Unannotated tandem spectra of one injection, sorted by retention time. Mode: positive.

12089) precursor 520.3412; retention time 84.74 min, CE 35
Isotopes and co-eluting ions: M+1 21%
abundant, > 30 %: 184.0565 502.4908 | low abundance, ≤ 5 %: 272.0837

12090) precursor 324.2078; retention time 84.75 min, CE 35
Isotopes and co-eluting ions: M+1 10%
abundant, > 30 %: 268.1348 | low abundance, ≤ 5 %: 212.0207

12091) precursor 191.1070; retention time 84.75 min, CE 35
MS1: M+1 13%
abundant, > 30 %: 144.9824 155.0352 163.0200 173.0065 | less abundant, 5–30 %: 90.8932 93.0069 104.9764 106.9764 116.9550 119.0459 121.0455 135.0979 148.9302 | low abundance, ≤ 5 %: 66.9290 78.8779 131.0428 143.0474 147.0776

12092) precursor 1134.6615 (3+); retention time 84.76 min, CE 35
abundant, > 30 %: 958.9982 994.3683 1051.0288 1209.1503 1209.8282 1282.7373 1283.4175 1458.8485 | less abundant, 5–30 %: 588.3881 820.3790 821.3790 866.9431 985.3724 1181.0292 1302.6372 1364.6991 1408.9694 1486.5165

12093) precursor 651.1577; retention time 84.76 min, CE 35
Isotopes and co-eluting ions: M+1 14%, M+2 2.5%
abundant, > 30 %: 271.0957 272.1709 519.1757 520.1608 | less abundant, 5–30 %: 633.5016 | low abundance, ≤ 5 %: 403.2762 433.4150 434.0973 475.1815 476.2224 565.1966 566.0693

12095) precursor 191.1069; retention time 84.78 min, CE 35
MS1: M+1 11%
abundant, > 30 %: 145.0632 154.9707 163.0254 172.9800 | less abundant, 5–30 %: 90.9520 92.9953 105.0010 106.9255 116.9431 118.9360 121.0123 135.0373 148.9563 | low abundance, ≤ 5 %: 68.9743 78.9337 94.8625 131.0031 143.0344

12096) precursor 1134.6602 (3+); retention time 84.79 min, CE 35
abundant, > 30 %: 820.3375 985.3676 994.5720 1050.8210 1209.5349 1283.2445 1364.7452 1458.9283 | less abundant, 5–30 %: 821.6058 866.9999 958.8907 1037.8740 1181.2263 1284.3665 1302.9888 1408.6188 1415.4281 1458.2499

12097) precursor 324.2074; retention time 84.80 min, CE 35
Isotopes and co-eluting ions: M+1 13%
abundant, > 30 %: 268.1201 | low abundance, ≤ 5 %: 212.1060

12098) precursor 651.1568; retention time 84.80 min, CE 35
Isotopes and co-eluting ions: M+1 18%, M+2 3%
abundant, > 30 %: 271.0667 272.0580 519.1198 520.1920 | less abundant, 5–30 %: 565.1465 633.5903 634.4166 | low abundance, ≤ 5 %: 566.1339

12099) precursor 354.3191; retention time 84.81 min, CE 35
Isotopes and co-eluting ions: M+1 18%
abundant, > 30 %: 313.3171 331.1331 336.2204 | less abundant, 5–30 %: 295.2698 | low abundance, ≤ 5 %: 129.0035 318.2942

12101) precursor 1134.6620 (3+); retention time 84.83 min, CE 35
abundant, > 30 %: 985.4092 1050.5537 1071.2930 1122.9432 1136.2629 1180.8872 1282.8643 1407.9479 1458.4315 | less abundant, 5–30 %: 373.9087 866.6792 880.5031 1034.9319 1209.5330 1289.9530 1449.6503 1450.8311 1486.6747

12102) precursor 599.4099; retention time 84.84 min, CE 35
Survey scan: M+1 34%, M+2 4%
abundant, > 30 %: 221.1159 507.4671 581.5534 | less abundant, 5–30 %: 196.9670 207.1560 233.1412 275.3469 281.1614 363.8802 365.2844 391.3464 413.4600 427.4241 493.5406 525.2746 563.5366 580.7109 | low abundance, ≤ 5 %: 433.4217

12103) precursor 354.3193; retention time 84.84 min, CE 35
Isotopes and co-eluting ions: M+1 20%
abundant, > 30 %: 313.2234 326.3570 331.0585 | less abundant, 5–30 %: 295.2827 336.2504 | low abundance, ≤ 5 %: 262.2656

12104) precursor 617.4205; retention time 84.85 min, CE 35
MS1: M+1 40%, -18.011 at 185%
abundant, > 30 %: 599.4349 | less abundant, 5–30 %: 221.2043 286.2360 305.2162 325.3533 391.2687 425.2564 519.6512 525.4711 537.5638 571.0870 581.3991 | low abundance, ≤ 5 %: 203.0883 235.1418 271.0204 329.2242 407.0377 445.4586

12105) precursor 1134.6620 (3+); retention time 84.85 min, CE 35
abundant, > 30 %: 985.5043 994.5858 995.3389 1044.4094 1051.3696 1124.0156 1181.1301 1209.8220 1282.5708 1283.4810 1302.2913 1415.5012 1441.6344 1459.2108 | less abundant, 5–30 %: 1136.9626 1181.8802 1303.5002 1557.9171

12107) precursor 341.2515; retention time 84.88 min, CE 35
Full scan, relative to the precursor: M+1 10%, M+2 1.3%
abundant, > 30 %: 323.3893 | less abundant, 5–30 %: 120.9476 135.0739 247.2838 | low abundance, ≤ 5 %: 149.0222 165.0518 231.2054 245.2870 305.2411 312.3030 313.3387

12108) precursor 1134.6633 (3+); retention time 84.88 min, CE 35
abundant, > 30 %: 441.3037 680.7320 804.1959 1042.6195 1050.7576 1088.1246 1180.5953 1302.2412 1303.3115 1440.5426 1458.7732 1497.5353 | less abundant, 5–30 %: 756.4326 923.5431 1090.2135

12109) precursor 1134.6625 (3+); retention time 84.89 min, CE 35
abundant, > 30 %: 866.7589 958.5895 994.2277 1051.1320 1209.2421 1282.8279 1415.5883 1458.3760 | less abundant, 5–30 %: 820.0101 985.5835 1116.5906 1189.4058 1243.5691 1302.2981 1364.4363 1407.7500 1440.9768 1486.4668

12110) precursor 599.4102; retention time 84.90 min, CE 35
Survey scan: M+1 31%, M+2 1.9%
abundant, > 30 %: 221.1371 507.4525 581.5350 | less abundant, 5–30 %: 247.1049 261.1262 275.2813 299.3109 349.2586 373.3715 379.7319 391.4422 441.3876 495.7061 515.4120 518.8478 535.5750 553.2402 563.5844

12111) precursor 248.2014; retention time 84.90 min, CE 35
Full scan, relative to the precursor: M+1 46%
abundant, > 30 %: 104.8837 121.9238

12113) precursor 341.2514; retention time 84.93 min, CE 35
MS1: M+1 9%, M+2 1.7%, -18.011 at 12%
abundant, > 30 %: 323.2458 | less abundant, 5–30 %: 121.0675 | low abundance, ≤ 5 %: 135.0841 149.1291 157.0500 173.0006 231.1571 245.2111 305.2040

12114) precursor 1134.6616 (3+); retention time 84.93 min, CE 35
abundant, > 30 %: 994.2578 1050.8569 1209.4639 1283.0222 1440.6932 1486.4683 | less abundant, 5–30 %: 820.6744 866.4543 923.2209 958.7448 1118.6483 1302.0400 1302.7980 1364.7672 1407.8107 1415.6041 1458.2410 1459.3790

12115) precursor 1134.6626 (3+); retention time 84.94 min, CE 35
abundant, > 30 %: 576.6765 933.5767 994.4797 1033.6057 1049.5646 1059.8450 1103.6140 1189.3622 1209.3579 1415.1938 | less abundant, 5–30 %: 600.6601 736.4530 820.0082 1051.2573 1098.6606 1458.8671 1459.8470 1670.8167

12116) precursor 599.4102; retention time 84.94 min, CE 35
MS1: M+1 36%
abundant, > 30 %: 507.5372 581.4825 | less abundant, 5–30 %: 221.1473 275.2437 281.2496 299.3255 377.2916 391.2272 405.4244 427.2348 441.4434 506.9083 563.5286 | low abundance, ≤ 5 %: 233.2316 355.2751 489.5708 511.4518 515.3945

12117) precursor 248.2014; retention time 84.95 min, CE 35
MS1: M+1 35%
abundant, > 30 %: 104.9187 122.0036

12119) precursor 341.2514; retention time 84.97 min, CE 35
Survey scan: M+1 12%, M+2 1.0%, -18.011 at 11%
abundant, > 30 %: 323.2835 | less abundant, 5–30 %: 120.9949 135.0333 247.2492 | low abundance, ≤ 5 %: 149.0307 173.1040 231.1455 245.2240 299.2301 305.2549 313.2746

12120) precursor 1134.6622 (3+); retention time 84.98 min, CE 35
abundant, > 30 %: 469.2067 1050.8799 1209.1433 1282.6766 1458.6249 1459.3458 | less abundant, 5–30 %: 657.3003 820.0972 837.9141 923.5193 985.2719 994.3369 1011.0386 1042.3501 1051.8430 1180.8812 1364.3304 1514.9623

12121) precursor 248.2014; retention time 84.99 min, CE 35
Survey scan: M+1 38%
abundant, > 30 %: 104.9865 121.9995

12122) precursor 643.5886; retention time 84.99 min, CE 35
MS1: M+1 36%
abundant, > 30 %: 428.4996 601.4479 625.3536 | less abundant, 5–30 %: 270.9659 352.8867 395.4567 422.7780 425.6602 427.4332 434.4146 495.2916 525.5436 545.1971 567.3023 576.4283 583.3528 597.6210 623.9892

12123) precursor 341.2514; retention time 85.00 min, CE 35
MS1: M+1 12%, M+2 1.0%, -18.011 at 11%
abundant, > 30 %: 325.3668 | less abundant, 5–30 %: 163.0547 221.1385 245.1249 263.2423 307.3495 | low abundance, ≤ 5 %: 109.0424 145.1006 184.9028 189.0371 203.0614 207.0760 209.1660 258.9910 269.1333 286.7208 297.2639 301.2728

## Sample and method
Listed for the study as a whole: Petroselinum crispum, blank sample
Acquired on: LTQ-FT (Thermo Fisher Scientific)
This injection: organism: Petroselinum crispum; treatment: cultivation shelf grown; tissue: shoot; cultivar: Paramount
Dataset: LC-MS analysis of parsley
Accession: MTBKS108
